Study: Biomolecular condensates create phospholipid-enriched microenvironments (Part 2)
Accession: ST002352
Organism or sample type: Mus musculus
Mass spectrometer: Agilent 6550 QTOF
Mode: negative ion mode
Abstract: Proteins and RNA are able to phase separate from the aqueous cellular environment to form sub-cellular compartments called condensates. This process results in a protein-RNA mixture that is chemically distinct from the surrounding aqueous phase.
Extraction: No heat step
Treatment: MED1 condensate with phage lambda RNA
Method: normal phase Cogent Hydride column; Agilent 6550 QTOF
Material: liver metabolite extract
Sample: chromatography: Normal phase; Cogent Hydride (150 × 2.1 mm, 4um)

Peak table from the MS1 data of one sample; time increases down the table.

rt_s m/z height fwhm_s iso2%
93 396.006 1.1e4 23 -
93 329.011 1.1e4 9 -
93 791.029 1.1e4 7 -
93 839.028 1.1e4 14 -
93 257.000 1.1e4 6 -
94 235.954 2.2e4 11 -
94 231.017 2.2e4 5 -
94 420.287 2.0e4 10 -
94 235.998 1.8e4 12 -
94 439.137 1.7e4 4 -
94 173.057 1.7e4 10 -
94 429.010 1.6e4 77 -
94 416.088 1.4e4 19 -
94 200.021 1.3e4 11 -
94 138.891 1.3e4 10 -
94 485.291 1.3e4 6 -
94 543.490 1.2e4 7 -
94 669.631 1.2e4 12 -
94 825.029 1.0e4 8 -
95 317.040 3.1e4 8 -
95 406.307 2.8e4 4 -
95 222.951 2.0e4 13 -
95 435.083 1.9e4 21 -
95 609.026 1.4e4 13 -
95 399.179 1.4e4 6 -
95 247.093 1.4e4 9 -
95 365.140 1.3e4 4 -
95 557.504 1.2e4 10 -
95 218.007 1.2e4 5 -
95 697.661 1.1e4 5 -
95 542.018 1.1e4 8 -
96 172.958 3.2e4 14 -
96 393.993 2.7e4 36 -
96 92.928 2.3e4 20 -
96 212.931 1.9e4 14 -
96 381.184 1.9e4 4 -
96 215.067 1.7e4 18 -
96 457.221 1.3e4 7 -
97 110.899 3.6e4 23 -
97 379.973 1.3e4 8 -
97 837.026 1.1e4 6 -
98 140.978 2.5e4 11 -
98 211.932 2.5e4 22 -
98 190.960 2.1e4 4 -
98 280.987 1.7e4 6 -
99 245.103 3.0e4 6 -
99 205.035 1.9e4 17 -
99 286.913 1.4e4 11 -
100 398.017 2.5e4 9 -
100 87.972 1.9e4 7 -
100 268.902 1.8e4 12 -
100 955.981 1.5e4 28 -
100 89.970 1.2e4 5 -
101 218.942 2.8e4 32 -
101 220.939 1.9e4 26 -
101 336.899 1.9e4 8 -
101 70.946 1.4e4 6 -
102 885.548 3.7e4 5 -
102 555.220 3.0e4 7 -
102 258.922 2.6e4 4 -
102 519.149 2.5e4 6 -
102 314.906 2.5e4 4 -
102 198.955 2.4e4 10 -
102 521.107 2.2e4 12 -
103 249.581 3.7e4 5 -
103 335.002 3.6e4 100 -
103 320.987 3.5e4 6 -
103 352.997 3.2e4 94 -
103 242.073 3.1e4 3 -
103 455.112 2.9e4 9 -
103 302.054 2.7e4 4 -
103 525.198 2.7e4 4 -
103 282.982 1.5e4 18 -
103 182.013 1.3e4 6 -
103 365.004 1.2e4 9 -
104 92.996 3.8e4 107 -
104 777.359 3.7e4 7 -
104 176.999 3.1e4 103 -
104 388.066 2.4e4 6 -
104 385.001 2.4e4 42 -
104 264.997 2.0e4 20 -
105 157.863 3.3e4 7 -
105 154.869 3.0e4 7 -
105 281.249 2.6e4 13 -
105 444.093 1.8e4 7 -
105 511.012 1.8e4 34 -
105 415.005 1.3e4 48 -
105 603.017 1.3e4 20 -
105 767.024 1.2e4 6 -
105 761.024 1.1e4 8 -
105 777.026 1.1e4 8 -
105 504.015 1.0e4 8 -
106 230.991 4.0e4 166 -
106 317.017 3.0e4 9 -
106 83.014 2.4e4 22 -
106 60.017 2.1e4 12 -
106 603.259 2.0e4 8 -
106 41.002 1.6e4 15 -
106 607.020 1.4e4 28 -
106 375.005 1.4e4 67 -
106 757.024 1.3e4 9 -
106 635.022 1.3e4 34 -
106 466.015 1.2e4 22 -
106 745.024 1.2e4 8 -
106 769.022 1.2e4 9 -
106 813.214 1.2e4 5 -
106 785.026 1.2e4 7 -
106 755.021 1.1e4 7 -
107 417.008 2.7e4 99 -
107 126.905 2.1e4 38 -
107 447.009 1.4e4 46 -
107 690.015 1.4e4 16 -
107 361.006 1.2e4 42 -
107 711.022 1.2e4 20 -
107 771.023 1.1e4 7 -
107 805.025 1.0e4 4 -
108 827.213 2.9e4 21 -
108 286.999 2.1e4 73 -
108 611.018 1.5e4 26 -
108 579.024 1.3e4 11 -
108 729.022 1.1e4 6 -
108 795.025 1.1e4 13 -
108 218.965 1.1e4 7 -
109 789.042 1.3e4 9 -
109 791.029 1.2e4 10 -
109 226.002 1.1e4 7 -
109 821.027 1.1e4 6 -
109 532.017 1.1e4 7 -
110 140.984 3.0e4 20 -
110 689.009 2.5e4 26 -
110 636.083 2.4e4 8 -
110 637.090 2.2e4 19 -
110 497.021 1.4e4 10 -
110 639.018 1.3e4 10 -
110 685.019 1.3e4 22 -
110 659.039 1.2e4 17 -
110 524.014 1.1e4 8 -
110 827.029 1.0e4 7 -
111 605.155 4.1e4 125 -
111 622.133 2.2e4 29 -
111 385.003 2.1e4 43 -
111 363.003 1.8e4 46 -
111 370.996 1.8e4 32 -
111 242.015 1.6e4 9 -
111 389.052 1.6e4 20 -
111 182.990 1.4e4 23 -
111 508.036 1.3e4 6 -
111 639.092 1.3e4 5 -
112 674.039 3.1e4 89 -
112 313.002 2.2e4 60 -
112 426.992 1.7e4 10 -
112 427.028 1.6e4 10 -
112 287.051 1.6e4 19 -
112 475.015 1.5e4 36 -
112 503.195 1.3e4 9 -
112 517.211 1.3e4 4 -
112 101.024 1.3e4 17 -
112 396.008 1.3e4 15 -
112 696.026 1.1e4 21 -
113 361.996 4.1e4 47 -
113 607.132 4.0e4 53 -
113 57.034 3.9e4 26 -
113 267.011 3.1e4 73 -
113 85.029 2.6e4 26 -
113 320.993 2.1e4 24 -
113 121.030 2.1e4 47 -
113 675.032 1.9e4 26 -
113 307.078 1.7e4 38 -
113 658.048 1.6e4 22 -
113 236.003 1.6e4 30 -
113 242.032 1.6e4 9 -
113 390.017 1.4e4 31 -
113 623.127 1.4e4 17 -
113 413.008 1.3e4 58 -
113 332.011 1.3e4 19 -
114 238.985 2.6e4 45 -
114 660.040 2.4e4 27 -
114 440.107 2.1e4 8 -
114 265.148 1.9e4 41 -
114 355.050 1.9e4 17 -
114 326.026 1.8e4 29 -
114 508.042 1.7e4 9 -
114 213.880 1.7e4 17 -
114 365.008 1.5e4 46 -
114 386.007 1.1e4 14 -
114 187.000 1.0e4 7 -
115 87.009 3.5e4 39 -
115 196.905 3.2e4 49 -
115 192.912 2.5e4 41 -
115 181.999 2.2e4 13 -
115 344.596 2.1e4 9 -
115 360.003 1.6e4 30 -
115 472.030 1.6e4 13 -
115 364.008 1.3e4 22 -
115 234.012 1.3e4 7 -
115 416.016 1.2e4 21 -
116 435.083 2.4e4 39 -
116 449.099 2.3e4 39 -
116 484.011 1.3e4 17 -
116 340.042 1.3e4 9 -
116 434.013 1.3e4 21 -
116 163.988 1.2e4 5 -
116 426.013 1.0e4 9 -
117 431.010 2.0e4 99 -
117 337.005 1.6e4 86 -
117 661.030 1.5e4 13 -
117 431.086 1.4e4 22 -
117 374.011 1.4e4 23 -
117 448.019 1.2e4 10 -
118 147.030 4.4e4 23 -
118 671.131 2.4e4 13 -
118 242.072 2.0e4 28 -
118 200.989 1.9e4 16 -
118 551.014 1.7e4 79 -
118 401.009 1.6e4 91 -
118 474.026 1.5e4 18 -
118 394.010 1.5e4 21 -
118 250.996 1.5e4 33 -
118 483.014 1.5e4 30 -
118 331.011 1.4e4 7 -
118 512.017 1.1e4 12 -
119 209.935 3.3e4 11 -
119 339.007 1.7e4 41 -
119 348.002 1.6e4 38 -
119 482.015 1.1e4 8 -
120 272.883 3.0e4 18 -
120 457.011 1.4e4 68 -
120 266.030 1.3e4 10 -
121 220.029 2.9e4 19 -
121 219.998 1.5e4 14 -
121 407.012 1.4e4 26 -
121 472.026 1.4e4 25 -
121 506.015 1.3e4 20 -
121 320.004 1.3e4 24 -
121 498.021 1.3e4 20 -
121 516.018 1.2e4 23 -
121 496.017 1.1e4 8 -
122 339.198 2.3e4 39 -
122 234.999 2.0e4 26 -
122 447.020 1.9e4 21 -
122 262.998 1.6e4 20 -
122 453.004 1.5e4 36 -
122 645.086 1.5e4 22 -
122 553.014 1.4e4 28 -
122 415.009 1.3e4 13 -
122 548.019 1.2e4 10 -
122 693.024 1.2e4 13 -
122 288.006 1.2e4 18 -
122 336.061 1.2e4 9 -
123 317.032 3.1e4 19 -
123 351.221 3.1e4 39 -
123 242.988 2.7e4 7 -
123 491.005 1.8e4 25 -
123 355.004 1.7e4 78 -
123 352.007 1.7e4 39 -
123 885.548 1.6e4 27 -
123 387.006 1.6e4 36 -
123 433.009 1.5e4 46 -
123 411.009 1.5e4 46 -
123 561.489 1.4e4 22 -
123 397.005 1.4e4 16 -
123 508.036 1.4e4 6 -
123 350.010 1.3e4 25 -
123 609.018 1.3e4 24 -
123 338.010 1.2e4 10 -
123 649.025 1.2e4 12 -
123 745.026 1.1e4 7 -
124 259.002 2.5e4 105 -
124 264.999 1.5e4 24 -
124 665.354 1.5e4 16 -
124 270.003 1.5e4 29 -
124 312.010 1.4e4 17 -
124 301.004 1.4e4 35 -
124 402.009 1.3e4 26 -
124 497.021 1.3e4 9 -
124 329.154 1.1e4 8 -
125 234.996 2.0e4 31 -
125 319.001 1.5e4 46 -
125 439.009 1.4e4 45 -
125 273.000 1.4e4 21 -
125 432.014 1.2e4 20 -
126 427.002 1.8e4 40 -
126 196.986 1.4e4 23 -
127 212.980 2.1e4 19 -
127 204.993 2.0e4 92 -
127 356.011 1.3e4 19 -
128 268.994 2.2e4 84 -
128 131.035 2.1e4 17 -
128 323.006 1.6e4 16 -
128 207.001 1.4e4 26 -
129 244.989 4.1e4 122 -
129 241.574 3.9e4 34 -
129 307.004 1.7e4 40 -
129 443.011 1.4e4 42 -
129 60.017 1.3e4 9 -
129 366.015 1.3e4 19 -
129 368.009 1.3e4 12 -
129 579.018 1.2e4 18 -
130 234.065 3.8e4 35 -
130 127.002 2.0e4 44 -
130 357.006 1.7e4 82 -
130 334.062 1.6e4 29 -
130 334.014 1.5e4 34 -
130 495.014 1.5e4 46 -
130 508.041 1.5e4 13 -
131 299.004 1.4e4 48 -
132 463.187 1.9e4 15 -
132 394.998 1.7e4 44 -
132 371.004 1.6e4 7 -
132 225.002 1.6e4 45 -
132 319.000 1.4e4 13 -
132 297.101 1.4e4 7 -
133 254.992 3.1e4 40 -
133 275.000 1.5e4 44 -
134 418.023 1.8e4 38 -
134 304.026 1.6e4 16 -
135 361.006 1.6e4 26 -
136 118.928 2.1e4 69 -
136 503.008 2.1e4 45 -
136 213.055 1.8e4 8 -
136 371.868 1.8e4 24 -
136 306.043 1.7e4 9 -
136 101.002 1.5e4 33 -
137 111.019 3.1e4 14 -
137 458.997 2.8e4 40 -
137 255.590 2.3e4 29 -
137 171.139 1.9e4 15 -
137 143.081 1.6e4 14 -
137 306.999 1.6e4 11 -
137 370.999 1.6e4 7 -
137 303.084 1.6e4 5 -
137 372.867 1.5e4 23 -
138 39.004 4.2e4 216 -
138 242.176 4.0e4 22 -
138 189.040 3.5e4 17 -
138 425.012 2.6e4 21 -
138 379.252 2.5e4 35 -
138 441.001 2.3e4 51 -
138 108.487 2.3e4 18 -
138 146.042 2.2e4 18 -
138 158.106 2.1e4 21 -
138 215.067 2.0e4 30 -
138 227.202 1.9e4 7 -
138 89.024 1.9e4 27 -
138 143.108 1.8e4 15 -
138 157.123 1.8e4 15 -
138 318.159 1.7e4 15 -
138 325.668 1.7e4 9 -
138 352.858 1.6e4 23 -
138 219.994 1.6e4 14 -
138 300.013 1.6e4 35 -
138 384.013 1.5e4 71 -
139 401.106 3.5e4 8 -
139 295.889 1.6e4 25 -
140 182.031 3.5e4 27 -
140 114.031 2.5e4 9 -
140 135.971 1.7e4 59 -
141 94.981 4.4e4 39 -
142 331.037 2.2e4 16 -
142 320.993 1.9e4 17 -
142 288.999 1.7e4 39 -
144 317.042 4.1e4 19 -
144 124.008 3.7e4 19 -
144 114.934 3.5e4 121 -
144 331.001 2.1e4 14 -
144 154.018 2.1e4 11 -
144 182.995 1.6e4 24 -
145 280.991 2.1e4 17 -
146 302.996 3.0e4 69 -
146 242.992 2.5e4 6 -
146 188.000 1.8e4 63 -
146 491.014 1.7e4 11 -
147 459.000 1.8e4 38 -
151 469.002 2.1e4 54 -
152 258.922 3.1e4 37 -
152 349.005 1.9e4 81 -
153 250.954 2.9e4 13 -
153 242.990 2.8e4 51 -
155 317.047 3.2e4 6 -
156 351.221 2.0e4 9 -
156 215.068 1.9e4 15 -
156 127.002 1.7e4 6 -
157 131.035 2.1e4 14 -
157 330.004 1.9e4 48 -
158 290.015 2.2e4 58 -
158 171.139 2.0e4 10 -
158 503.008 1.9e4 14 -
158 394.995 1.8e4 17 -
159 235.923 3.3e4 52 -
159 503.268 2.5e4 29 -
159 289.269 2.3e4 8 -
159 331.025 2.3e4 9 -
159 379.252 2.0e4 9 -
160 272.994 4.3e4 12 -
160 158.106 3.5e4 20 -
160 332.676 3.0e4 22 -
160 123.545 2.6e4 16 -
160 143.082 2.5e4 18 -
160 157.123 2.1e4 8 -
160 295.890 2.0e4 9 -
